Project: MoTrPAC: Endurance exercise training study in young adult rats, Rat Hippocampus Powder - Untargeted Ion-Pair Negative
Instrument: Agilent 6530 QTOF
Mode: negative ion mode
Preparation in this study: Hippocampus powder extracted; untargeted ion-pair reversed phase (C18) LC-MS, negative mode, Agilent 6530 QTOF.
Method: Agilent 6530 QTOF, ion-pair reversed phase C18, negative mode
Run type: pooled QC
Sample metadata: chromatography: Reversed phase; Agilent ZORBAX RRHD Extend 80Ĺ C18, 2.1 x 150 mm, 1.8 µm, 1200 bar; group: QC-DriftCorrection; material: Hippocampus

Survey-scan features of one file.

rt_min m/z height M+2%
16.90 803.612 1.1e3 -
16.90 640.376 9.7e2 -
16.90 941.605 8.6e2 -
16.90 892.537 7.9e2 -
16.92 927.555 8.8e2 -
16.92 495.301 8.8e2 -
16.92 1106.477 7.3e2 -
16.92 1188.436 7.3e2 -
16.93 1019.491 3.5e3 -
16.93 960.529 2.1e3 -
16.93 1054.229 1.9e3 -
16.93 831.525 1.2e3 -
16.93 859.512 1.2e3 -
16.93 873.576 1.1e3 -
16.93 778.573 9.7e2 -
16.93 814.541 9.1e2 -
16.93 833.515 8.9e2 -
16.93 866.518 7.4e2 -
16.93 1133.448 7.1e2 -
16.93 1003.996 6.6e2 -
16.95 931.533 1.7e3 -
16.95 613.384 1.5e3 -
16.95 958.619 1.5e3 -
16.95 879.533 1.1e3 -
16.95 863.626 1.0e3 -
16.95 837.628 7.7e2 -
16.97 1018.010 2.2e3 -
16.97 935.530 1.9e3 -
16.97 830.523 1.2e3 -
16.97 614.388 9.8e2 -
16.97 1060.500 9.1e2 -
16.97 910.639 6.6e2 -
16.98 610.411 1.5e3 -
16.98 547.396 1.4e3 -
16.98 903.969 1.2e3 -
16.98 932.581 9.6e2 -
16.98 904.542 8.9e2 -
16.98 568.316 8.8e2 -
16.98 712.621 7.0e2 -
17.00 878.524 2.2e3 -
17.00 736.523 1.7e3 -
17.00 750.546 1.6e3 -
17.00 1016.824 1.3e3 -
17.00 833.531 9.9e2 -
17.00 699.231 9.8e2 -
17.00 639.401 8.7e2 -
17.02 451.249 2.8e3 -
17.02 986.835 2.6e3 -
17.02 984.821 1.7e3 -
17.02 636.422 1.3e3 -
17.02 510.254 1.2e3 -
17.02 465.175 1.2e3 -
17.02 961.539 1.1e3 -
17.02 743.644 1.0e3 -
17.02 463.288 1.0e3 -
17.02 856.548 1.0e3 -
17.02 898.618 9.4e2 -
17.02 536.228 7.8e2 -
17.03 614.251 2.0e3 -
17.03 611.278 1.5e3 -
17.03 889.523 1.4e3 -
17.03 653.504 1.2e3 -
17.03 414.330 1.1e3 -
17.03 1025.915 1.0e3 83
17.03 297.153 9.3e2 -
17.03 776.580 8.8e2 -
17.03 818.526 8.6e2 -
17.03 890.538 7.3e2 -
17.03 513.231 7.2e2 -
17.05 886.575 1.9e3 -
17.05 759.477 1.4e3 -
17.05 1014.811 1.3e3 -
17.05 1042.842 1.2e3 -
17.05 940.602 1.2e3 -
17.05 431.226 1.1e3 -
17.05 735.509 1.1e3 -
17.05 561.487 1.1e3 -
17.05 359.296 1.0e3 -
17.05 841.476 1.0e3 -
17.05 783.568 9.4e2 -
17.05 892.631 7.8e2 -
17.05 879.556 7.4e2 -
17.05 640.401 7.1e2 -
17.05 696.256 6.9e2 -
17.07 535.223 3.6e3 -
17.07 613.560 3.3e3 -
17.07 983.817 3.2e3 -
17.07 756.501 3.1e3 28
17.07 873.775 1.9e3 42
17.07 428.251 1.8e3 -
17.07 620.200 1.4e3 -
17.07 635.411 1.3e3 -
17.07 832.539 1.3e3 -
17.07 734.507 1.2e3 -
17.07 1064.828 1.1e3 -
17.07 507.280 1.1e3 -
17.07 859.534 9.3e2 -
17.07 623.174 9.2e2 -
17.07 623.575 6.8e2 -
17.08 649.527 3.6e3 42
17.08 425.277 2.1e3 25
17.08 617.226 2.0e3 -
17.08 753.525 1.9e3 -
17.08 977.775 1.4e3 -
17.08 255.232 1.4e3 -
17.08 838.503 1.1e3 -
17.08 1043.871 1.0e3 -
17.08 754.517 8.6e2 -
17.08 980.747 8.0e2 -
17.08 1044.888 7.8e2 -
17.08 1070.808 7.2e2 -
17.10 947.971 2.2e3 -
17.10 652.503 1.9e3 -
17.10 538.198 1.8e3 -
17.10 1069.598 1.5e3 -
17.10 959.465 1.4e3 -
17.10 1089.841 9.6e2 63
17.10 946.557 8.2e2 -
17.10 911.647 7.3e2 -
17.12 593.552 1.9e3 -
17.12 836.528 1.2e3 -
17.12 856.562 1.0e3 -
17.12 572.311 8.8e2 -
17.12 1132.492 8.5e2 -
17.12 925.851 8.2e2 -
17.12 923.591 6.8e2 -
17.13 615.535 3.0e3 -
17.15 311.169 1.8e3 -
17.15 958.965 1.7e3 -
17.15 803.613 1.6e3 -
17.15 937.479 1.5e3 -
17.15 957.473 1.2e3 -
17.15 700.513 9.5e2 -
17.15 854.577 7.5e2 -
17.15 712.619 7.1e2 -
17.17 1105.038 2.0e3 -
17.17 564.344 1.9e3 -
17.17 810.500 1.0e3 -
17.17 813.583 9.4e2 -
17.17 833.546 9.4e2 -
17.17 889.514 8.5e2 -
17.17 863.612 8.3e2 -
17.17 918.540 7.9e2 -
17.17 882.513 7.0e2 -
17.18 394.258 2.8e3 -
17.18 391.283 2.7e3 -
17.18 844.555 2.5e3 -
17.18 473.286 1.4e3 -
17.18 1115.518 1.1e3 -
17.18 912.576 1.0e3 -
17.18 903.577 1.0e3 -
17.18 1037.876 9.0e2 -
17.18 143.991 7.2e2 -
17.20 977.912 3.5e3 41
17.20 1106.538 1.4e3 -
17.20 447.333 1.3e3 -
17.20 959.625 1.1e3 -
17.20 776.578 8.2e2 -
17.20 889.580 7.4e2 -
17.20 231.943 7.1e2 -
17.20 892.609 7.1e2 -
17.21 1137.512 2.3e3 -
17.21 1106.037 2.2e3 -
17.21 1055.890 9.8e2 -
17.21 1086.540 8.9e2 -
17.21 963.491 8.9e2 -
17.21 396.146 8.2e2 -
17.23 842.575 1.8e3 -
17.23 1115.017 1.3e3 -
17.23 463.296 7.9e2 -
17.23 890.591 7.5e2 -
17.23 835.649 7.2e2 -
17.25 802.615 2.1e3 -
17.25 1086.039 2.1e3 -
17.25 725.626 1.4e3 -
17.25 1180.002 1.3e3 -
17.25 898.611 1.2e3 -
17.25 726.618 8.9e2 -
17.25 784.535 8.0e2 -
17.25 750.619 7.3e2 -
17.26 446.331 3.2e3 -
17.26 409.312 1.9e3 -
17.26 832.569 1.2e3 -
17.26 1097.032 1.0e3 -
17.26 756.516 7.8e2 -
17.26 1020.598 7.7e2 -
17.28 803.621 1.8e3 -
17.28 926.558 1.0e3 -
17.28 836.626 9.9e2 -
17.28 561.356 8.8e2 -
17.28 834.585 7.7e2 -
17.28 769.553 6.8e2 -
17.30 817.527 1.3e3 -
17.30 945.582 1.1e3 -
17.30 557.322 1.1e3 -
17.31 472.347 2.3e3 -
17.31 878.536 1.5e3 -
17.31 1077.037 1.5e3 -
17.31 785.582 8.8e2 -
17.33 935.512 1.5e3 -
